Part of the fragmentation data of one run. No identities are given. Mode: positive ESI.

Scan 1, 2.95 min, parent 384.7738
Tall (>40%): 46.0337	102.0933	123.1113	202.1085	284.1861	324.2177	344.2443. Medium (10-40%): 45.0344	109.1080	123.0925	124.1481	143.0982	162.0836	199.0630	228.1249	240.9373	244.8643	253.8723	261.9353	271.1599	295.1949	301.8246	314.2169	325.2454	335.2056	360.2493	361.2170	367.1877.

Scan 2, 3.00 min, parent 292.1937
Tall (>40%): 123.1161	202.1081. Medium (10-40%): 91.8795	99.0446	101.0267	102.0907	109.0977	120.9512	128.1223	145.0511	156.0968	184.1721	194.0961	205.1063	206.9976	228.1219	234.9509	245.1541	292.1935. Short (<10%): 146.9257	203.1074.

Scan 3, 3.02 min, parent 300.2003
Tall (>40%): 99.0443	145.0512	159.0634	184.0167	202.1089	203.1102	212.0333	216.1264	228.0678. Medium (10-40%): 98.0562	100.0588	103.0916	115.0400	116.1112	123.1190	126.0134	143.0982	144.9613	146.0561	168.0070	172.9790	186.0132	227.0578	227.1320	228.1189	229.0679	232.1586	293.9106.

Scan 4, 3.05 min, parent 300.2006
Tall (>40%): 184.0179	227.0607. Medium (10-40%): 95.0873	101.0608	102.0979	107.0535	116.1022	122.0944	123.1159	127.0388	129.0115	129.1042	145.0493	148.0618	168.0085	169.0012	182.0956	183.0278	185.0278	186.0126	193.9964	202.1043	212.0352	228.0596	229.0428	245.8309	246.1680	285.1669.

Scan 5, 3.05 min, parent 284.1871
Tall (>40%): 145.0504	202.1084. Medium (10-40%): 99.0540	100.0788	101.0248	102.0924	121.1045	123.1202	123.1434	124.1206	143.0959	144.0761	146.0514	174.0777	184.0912	197.0912	203.1095	205.2489	228.1312	234.9510. Short (<10%): 100.0469	144.9806	170.9981	222.9067	227.1431	241.1384	244.8863	272.1705.

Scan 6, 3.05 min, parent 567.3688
Tall (>40%): 202.1081	567.3627. Medium (10-40%): 66.9993	69.9571	103.9990	121.1002	123.1138	145.0477	161.0592	166.1556	168.1369	193.2376	203.1125	228.1211	284.1819	286.2939	321.2059	321.2737	324.2147	327.2228	330.8764	360.4309	367.2580	433.9382	438.8275	485.2891	486.3042	492.1504.

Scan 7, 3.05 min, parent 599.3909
Tall (>40%): 102.0898	123.1169	137.1405	184.1668	216.8597	434.9712	442.4790	485.2778	567.3652	570.8047	599.3911. Medium (10-40%): 109.0977	115.8728	128.1089	202.1092	216.1224	218.1336	228.1250	271.9243	302.1880	323.2495	324.2261	369.1968	432.8237	469.3551	499.3246	568.1302	582.8018.

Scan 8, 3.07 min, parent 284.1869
Tall (>40%): 145.0502	202.1096	228.1168. Medium (10-40%): 52.0782	82.9088	95.0854	97.0929	99.0424	101.0228	108.0918	108.9772	110.8552	123.1200	123.1247	127.0388	127.9918	145.0741	146.0538	146.1164	166.1659	219.1401	227.0562	227.1353	229.1212	250.1467	251.0793. Short (<10%): 145.1508	268.1078.

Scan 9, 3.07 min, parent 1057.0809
Tall (>40%): 943.9908. Medium (10-40%): 136.0717	136.9728	140.0718	175.0402	184.1723	271.0160	287.1466	329.2422	378.8580	410.0114	430.1201	583.7681	608.1280	633.9076	672.6405	715.7397	724.8094	742.5616	815.2119	818.0955	879.9102	895.9523	902.9001	926.4713	944.1105	944.9056	1015.9626.

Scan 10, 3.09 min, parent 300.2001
Tall (>40%): 102.0915	123.1178	145.0497	184.0182	202.1082	227.0595. Medium (10-40%): 77.9894	99.0432	116.0409	140.9932	147.0531	149.0589	159.0646	165.1131	168.0087	168.9954	183.0310	184.1701	186.0137	206.1367	212.0335	214.0339	216.1235	228.1250	229.0520. Short (<10%): 79.9811	89.9968	201.2228.

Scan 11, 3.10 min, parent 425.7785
Tall (>40%): 202.1058	284.6897. Medium (10-40%): 101.0219	102.1079	123.1210	128.1044	143.0947	145.0508	156.1025	169.0983	175.0876	184.1324	184.1403	227.1312	228.1239	229.1242	245.1480	285.1819	286.1829	287.1871	297.6967	298.1949	324.2252	326.7191	327.2013	328.2354	350.2304	384.7263.

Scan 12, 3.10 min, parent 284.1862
Tall (>40%): 123.1202	127.0411	145.0510	199.1362	202.1053. Medium (10-40%): 87.9636	91.8586	99.0481	102.0898	107.0576	107.0844	121.1002	124.1216	143.0897	144.0666	146.0298	156.8911	169.1061	183.0584	186.8614	194.1545	196.9739	203.1063	205.0437	223.1445	227.1462	242.9002	244.9362.

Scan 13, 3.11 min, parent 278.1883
Tall (>40%): 102.0959	173.9228	184.0723	202.1041. Medium (10-40%): 67.8999	99.0402	115.0367	116.1108	127.9850	130.0785	132.0791	145.0503	149.0200	152.9303	158.9219	159.0600	170.9773	195.9083	199.2093	200.9265	203.0196	216.1278	218.9368	252.9592	258.1676.

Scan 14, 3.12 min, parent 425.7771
Tall (>40%): 145.0515	184.1331	202.1086. Medium (10-40%): 101.0228	102.0918	115.1093	123.1132	126.0515	129.0748	142.0551	143.0915	166.1564	190.9646	195.9668	228.1220	229.1512	245.0171	282.9563	284.9794	285.1785	286.1862	295.1873	298.1914	304.1980	325.2349	327.2336	367.2549	384.7418.

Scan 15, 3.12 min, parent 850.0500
Tall (>40%): 807.9982. Medium (10-40%): 107.9780	202.1046	233.8875	246.9993	275.9199	284.1696	285.1654	289.0180	289.8746	320.9456	328.9713	412.0125	431.9498	432.9934	452.9141	471.9977	482.4059	523.9799	536.5602	539.8708	541.9352	586.7145	639.2352	655.9866	696.0179	807.3489	808.9994.

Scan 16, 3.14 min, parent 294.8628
Tall (>40%): 102.0924	123.1172	145.0481	202.1081. Medium (10-40%): 99.0428	101.0184	108.0918	115.0425	123.1456	126.0537	128.1082	143.0912	144.8895	146.0514	159.0673	178.0282	180.1083	203.0706	203.1139	209.0789	209.1192	216.1183	227.1731	228.1177	242.1376	245.1635	284.1863	285.1769.

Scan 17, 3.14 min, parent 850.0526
Tall (>40%): 808.0084. Medium (10-40%): 167.1679	215.9784	234.9662	236.9565	259.9390	271.9407	285.9101	306.0196	335.9387	359.0342	370.1611	381.2868	398.9717	430.3511	432.9396	451.9531	470.9691	471.9498	528.7561	552.0033	570.8613	593.0565	669.7373	675.9854	676.9927	804.5294	809.0010.

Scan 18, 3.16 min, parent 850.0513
Tall (>40%): 808.0091. Medium (10-40%): 173.9911	232.9328	248.9331	254.9733	317.9363	320.8993	324.1483	328.9533	337.9481	340.9255	359.9513	382.8937	438.9528	480.7683	485.2736	543.9813	563.9852	564.1431	655.9539	675.7928	675.9642	678.0195	690.5718	695.9706	768.4637	809.0060	809.9792.

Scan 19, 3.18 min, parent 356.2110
Tall (>40%): 145.0518	202.1103. Medium (10-40%): 101.0248	110.1083	120.0534	122.0504	124.9879	143.0889	164.9265	187.0900	189.9155	195.1319	203.1472	215.1135	216.1247	222.8622	231.1017	239.0845	240.1813	267.1603	307.1349	316.8584	327.2229	346.1472. Short (<10%): 123.1103	160.1008	346.2934.

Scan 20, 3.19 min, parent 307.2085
Tall (>40%): 99.0421	102.0908	115.0385	116.1092	123.1183	159.0660	202.1084	216.1233. Medium (10-40%): 60.0444	90.9300	95.0935	96.0875	116.1408	128.8872	134.9815	140.1448	144.9542	145.0503	146.0575	163.9362	172.1373	180.8971	186.0216	200.1373	203.1040	231.0653	246.1492	284.1829.

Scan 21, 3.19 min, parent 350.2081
Tall (>40%): 123.1179	143.0952	145.0501	176.0867	202.1079	216.1271. Medium (10-40%): 59.0201	98.9451	100.0509	110.0999	122.8697	124.1215	126.0581	128.0863	128.1042	136.9751	140.1411	156.1018	156.1565	161.1274	170.0858	203.1070	245.1548	253.1174	255.1353	298.1879	324.2180	347.7652.

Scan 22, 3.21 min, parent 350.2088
Tall (>40%): 123.1162	143.0951	145.0458	159.0642	202.1085. Medium (10-40%): 55.0081	66.0399	99.0480	102.0878	115.0363	124.1149	133.0507	140.1424	145.0692	146.0609	174.9874	203.1140	216.1162	217.1322	227.1460	228.1241	239.0966	245.1521	266.1753	284.0084	284.1761	324.2169	341.2488.

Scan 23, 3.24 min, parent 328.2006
Tall (>40%): 123.1186	143.0935	145.0508	159.0749	202.1096	216.1211. Medium (10-40%): 52.9102	99.0401	111.0459	111.9074	113.9845	115.0388	124.1193	134.0696	144.0713	149.1317	167.1653	171.0839	203.0961	208.0297	214.9558	216.1626	228.1204	270.0796	283.2107	284.9417	295.8862	324.2195.

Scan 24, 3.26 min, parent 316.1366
Tall (>40%): 184.0173	186.0154	212.0359	227.0561. Medium (10-40%): 52.9479	72.0771	107.0493	108.0897	123.1191	126.0122	147.1381	148.0594	148.0836	156.0347	157.0208	159.0674	168.0032	170.0019	183.0293	184.1101	185.0231	194.0463	211.2023	214.0376	222.1673	229.0551	260.0545	270.0992.

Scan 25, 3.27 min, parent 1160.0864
Tall (>40%): 239.0909. Medium (10-40%): 230.8324	238.9182	238.9859	240.0894	241.0677	291.1977	298.2017	323.2244	394.7570	625.5765	679.6682	731.0434	820.0374	882.5862	1015.0425	1129.5167. Short (<10%): 207.9551	241.1291	440.3422	591.8744	665.8798	721.1060	728.7743	760.3634	775.7412	877.9331	1076.5735.

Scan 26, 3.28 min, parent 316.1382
Tall (>40%): 44.9038	98.9986	107.0556	116.1087	117.1145	123.1214	135.0856	183.0308	184.0156	186.0108	197.0872	202.1160	227.0591	247.1339	260.0631	262.0580	298.2086. Medium (10-40%): 88.0327	131.0496	145.0453	214.0319	229.0519	246.1337	260.0321	278.8934	296.1775	302.0877	304.1946.

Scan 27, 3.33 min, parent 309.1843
Tall (>40%): 120.0586	122.0498	145.0608	216.1232. Medium (10-40%): 62.9346	76.0662	84.9765	99.0401	101.9511	114.8680	115.0379	117.0154	120.0925	122.1097	123.1191	128.0029	141.0628	146.0754	148.0182	148.0666	159.0748	160.0932	169.0439	202.1079	217.1176	221.0000	243.9962	270.9601.

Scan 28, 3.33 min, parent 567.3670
Tall (>40%): 285.1809	567.3625. Medium (10-40%): 102.0898	124.1146	126.0492	145.0237	146.0513	158.9620	166.1606	167.1593	202.1077	209.1191	209.1618	214.9149	227.1322	230.9080	245.1434	284.1849	286.1838	314.8597	351.9344	368.8870	404.6807	408.9881	411.1887	432.4799	468.3422	485.2744.

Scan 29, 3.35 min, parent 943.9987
Tall (>40%): 943.9855. Medium (10-40%): 300.9057	359.9247	395.9878	401.0535	414.1159	423.8318	443.4885	451.4793	532.8784	540.0974	545.1833	563.9490	565.9690	566.0732	566.7269	601.0563	676.7501	702.5847	708.6487	749.9227	769.6334	802.5716	814.0583	833.4052	879.6382	902.9595	923.0211.

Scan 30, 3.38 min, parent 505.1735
Tall (>40%): 209.9989	211.0053	219.9924	220.1117	302.0606	304.0598	312.0526	505.1711. Medium (10-40%): 130.9492	154.0397	193.0992	197.0548	205.0955	207.1322	211.9982	221.1272	221.9774	234.0000	267.0299	284.0332	284.0533	286.0464	303.0601	310.0493	313.0525	315.0590	355.1902	388.1023.

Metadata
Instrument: maXis
Study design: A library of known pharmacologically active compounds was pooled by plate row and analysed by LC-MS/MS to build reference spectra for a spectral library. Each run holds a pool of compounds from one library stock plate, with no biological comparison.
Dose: 10 µM
Run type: standard
Extract: methanol
Title: NIH Pharmacologically Active Library
